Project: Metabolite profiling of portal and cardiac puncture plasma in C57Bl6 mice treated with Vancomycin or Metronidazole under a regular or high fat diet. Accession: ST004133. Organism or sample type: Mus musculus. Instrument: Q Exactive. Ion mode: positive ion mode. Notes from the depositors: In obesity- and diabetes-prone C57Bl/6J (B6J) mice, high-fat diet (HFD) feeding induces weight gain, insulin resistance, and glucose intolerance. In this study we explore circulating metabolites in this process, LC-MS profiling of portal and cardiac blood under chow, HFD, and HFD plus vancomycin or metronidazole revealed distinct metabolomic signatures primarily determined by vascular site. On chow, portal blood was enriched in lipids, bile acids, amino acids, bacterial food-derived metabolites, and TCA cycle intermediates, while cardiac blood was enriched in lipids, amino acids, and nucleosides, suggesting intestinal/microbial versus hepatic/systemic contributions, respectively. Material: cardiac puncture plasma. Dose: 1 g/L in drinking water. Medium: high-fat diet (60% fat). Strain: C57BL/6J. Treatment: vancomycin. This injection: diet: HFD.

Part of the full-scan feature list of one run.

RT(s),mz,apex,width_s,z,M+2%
349,102.127,5.1e5,4,-,-
349,228.267,1.9e6,4,1,-
349,342.370,9.3e5,4,1,-
349,173.091,5.9e5,5,-,-
349,214.252,3.5e5,3,1,-
349,259.200,2.9e5,6,-,-
349,270.313,2.3e5,3,1,-
349,593.940,1.7e5,3,-,-
350,166.071,1.3e6,1,-,-
350,416.282,1.7e5,4,-,-
350,388.251,2.3e6,5,1,3
350,340.391,8.2e5,3,1,4
350,593.438,2.5e5,4,1,-
351,139.049,1.6e6,2,-,-
351,102.127,5.4e5,2,-,-
351,122.096,3.9e5,60,-,-
351,372.240,2.6e5,3,-,-
351,358.225,2.3e5,3,-,-
351,166.071,2.1e6,3,1,-
351,603.289,2.4e5,3,1,-
352,139.049,2.0e6,3,1,-
352,258.277,1.1e6,3,-,-
352,272.256,6.9e5,3,1,-
352,173.077,2.6e5,21,-,-
352,188.053,2.0e5,3,-,-
352,472.272,5.1e5,7,-,-
353,259.280,2.2e5,3,-,-
353,312.360,7.9e5,3,1,-
353,102.127,5.7e5,4,-,-
353,337.209,3.4e5,3,1,-
353,300.287,3.1e5,3,1,-
353,242.282,3.0e5,3,1,-
353,186.221,1.0e6,4,1,-
353,244.077,5.1e5,4,-,-
353,203.051,4.0e5,4,1,-
354,200.236,1.7e6,4,1,-
354,318.277,4.2e5,4,1,-
354,169.075,2.5e5,3,-,-
354,328.318,2.4e5,3,1,-
354,277.087,1.8e5,5,-,-
354,211.043,1.7e5,5,-,-
354,302.303,1.8e5,3,1,-
355,430.386,4.9e5,3,1,-
355,245.184,1.0e6,6,1,-
355,171.148,5.0e5,69,-,-
355,314.339,1.9e5,6,-,-
355,348.323,6.5e5,5,1,-
355,226.142,2.3e5,6,-,-
355,100.075,2.0e5,47,-,-
356,570.115,3.1e6,3,1,13
356,323.194,7.0e5,3,1,-
357,230.246,2.1e6,3,1,-
357,284.329,8.4e5,3,1,-
357,83.060,5.7e5,17,-,-
357,198.184,5.4e5,64,-,-
357,200.091,1.7e5,8,-,-
357,224.111,1.7e5,5,-,-
357,216.031,1.1e6,4,1,-
357,369.136,3.1e5,3,1,-
357,615.450,2.8e5,4,2,-
357,81.017,2.8e6,6,-,-
357,331.037,6.1e5,4,1,-
358,231.169,1.7e6,6,-,-
358,102.127,6.2e5,4,-,-
358,402.355,4.0e5,3,1,-
358,459.199,3.1e5,3,1,-
358,128.070,1.9e5,48,-,-
358,144.981,1.8e6,9,-,-
358,372.344,2.0e5,3,1,-
359,137.045,2.2e5,1,-,-
359,232.172,2.1e5,5,-,-
359,278.246,1.9e5,3,1,-
359,342.137,3.8e5,2,-,-
359,172.205,2.8e5,3,1,-
359,162.075,2.3e5,2,-,-
359,135.101,2.3e5,64,-,-
359,474.253,2.3e5,3,1,-
359,245.094,6.4e5,5,-,-
359,163.132,6.3e5,68,-,-
359,218.156,4.2e5,5,-,-
359,150.054,3.5e5,3,-,-
360,218.047,1.3e6,4,1,5
360,102.127,6.5e5,2,1,-
360,339.204,5.3e5,3,1,-
360,314.303,2.9e5,3,1,-
360,87.055,2.7e5,25,-,-
360,113.053,2.4e5,5,-,-
360,320.292,2.0e5,4,-,-
360,460.237,1.9e5,3,-,-
360,509.157,7.8e5,3,1,5
361,342.137,2.1e5,2,-,-
361,132.076,2.4e5,2,-,-
361,282.046,2.7e5,3,-,-
362,182.189,3.3e5,4,-,-
362,630.164,3.2e5,2,1,17
362,355.120,3.4e5,3,1,-
362,186.221,4.6e5,4,1,-
362,463.813,2.6e5,2,-,-
363,469.807,3.0e5,2,-,-
363,584.287,2.5e5,2,1,-
363,353.220,1.7e6,3,1,-
363,80.024,9.5e5,4,-,-
363,465.811,8.0e5,3,1,96
363,195.148,2.0e5,3,-,-
363,625.546,1.8e5,2,1,-
363,773.154,1.1e6,2,1,26
363,202.215,6.9e5,3,1,-
363,96.769,4.4e5,3,-,-
363,139.020,3.3e5,3,-,-
363,391.071,2.9e5,3,-,-
363,193.099,1.8e5,2,-,-
363,409.063,1.4e6,3,1,10
363,231.115,6.7e5,60,-,-
363,425.037,5.4e5,4,-,-
363,103.053,2.8e5,2,-,-
363,306.240,2.2e5,3,-,-
363,434.154,1.7e5,3,-,-
364,579.212,2.8e5,3,1,63
364,245.073,3.3e5,4,-,-
364,302.212,2.6e6,3,1,5
364,637.463,3.0e5,3,-,-
364,139.122,2.3e5,19,-,-
364,157.169,2.2e5,3,-,-
365,79.018,3.2e5,3,-,-
365,420.175,2.8e5,2,1,-
365,276.169,2.0e5,4,-,-
365,102.127,7.7e5,6,-,-
365,637.964,2.1e5,2,-,-
365,228.267,1.7e6,3,1,-
365,202.052,5.1e5,4,-,-
365,196.153,2.0e5,7,-,-
365,143.153,1.9e5,36,-,-
366,144.981,1.9e6,7,1,-
366,250.078,1.2e6,5,1,-
367,432.277,1.9e6,5,1,4
367,183.091,1.7e5,3,-,-
367,300.197,1.7e6,3,1,2
367,430.227,5.6e5,3,1,-
367,437.233,1.8e5,3,1,-
367,81.017,2.2e6,6,1,-
367,102.127,8.1e5,1,-,-
367,628.323,6.2e5,4,1,8
367,150.057,3.1e5,1,-,-
367,477.167,2.1e5,4,1,-
367,139.122,2.0e5,5,-,-
368,300.287,3.6e5,4,1,-
368,228.096,1.7e6,3,1,-
368,206.080,5.1e5,3,1,-
368,274.089,4.6e5,3,1,-
368,136.075,3.9e5,3,1,-
368,199.062,2.8e5,1,-,-
368,686.463,1.8e5,3,-,-
368,517.302,2.4e5,5,-,-
369,245.088,5.3e5,4,1,-
369,173.106,6.7e5,3,1,-
369,516.298,8.7e5,6,-,-
369,173.077,3.7e5,6,-,-
369,144.981,2.0e6,8,-,-
369,276.197,2.4e5,3,1,-
369,171.185,2.2e5,29,-,-
369,292.225,2.0e5,3,-,-
370,146.979,1.2e6,21,-,-
370,102.127,8.8e5,1,1,-
370,80.024,8.1e5,1,-,-
370,86.059,6.2e5,4,-,-
370,124.075,3.6e5,3,-,-
371,150.057,2.8e6,4,-,-
371,264.078,7.7e5,3,1,-
371,101.070,4.9e5,16,-,-
371,187.143,2.2e5,2,-,-
371,100.075,2.0e5,6,-,-
371,215.138,1.9e5,3,-,-
371,280.073,1.8e5,2,-,-
371,274.181,1.0e6,3,-,-
371,124.086,5.3e5,25,-,-
371,79.023,4.4e5,2,-,-
371,79.023,3.1e5,1,-,-
371,365.102,7.5e5,3,1,-
371,353.097,2.1e5,2,-,-
371,195.115,1.8e5,2,-,-
371,127.072,1.8e5,2,-,-
371,232.062,1.8e6,3,-,-
371,103.053,7.2e5,1,-,-
371,286.153,2.8e5,2,-,-
371,151.061,2.3e5,3,-,-
372,343.121,1.7e6,3,1,-
372,253.116,4.8e5,1,-,-
372,91.053,2.7e5,2,-,-
372,474.202,1.2e6,2,1,-
372,255.078,1.2e6,2,-,-
372,80.024,9.6e5,2,-,-
372,189.122,6.7e5,2,-,-
372,204.092,6.1e5,2,-,-
372,79.023,5.2e5,3,-,-
372,247.079,4.9e5,1,-,-
372,398.161,3.5e5,1,-,-
372,160.025,5.2e5,2,-,-
373,354.135,6.5e5,2,-,-
373,369.381,1.1e6,2,-,-
373,78.045,5.3e5,2,-,-
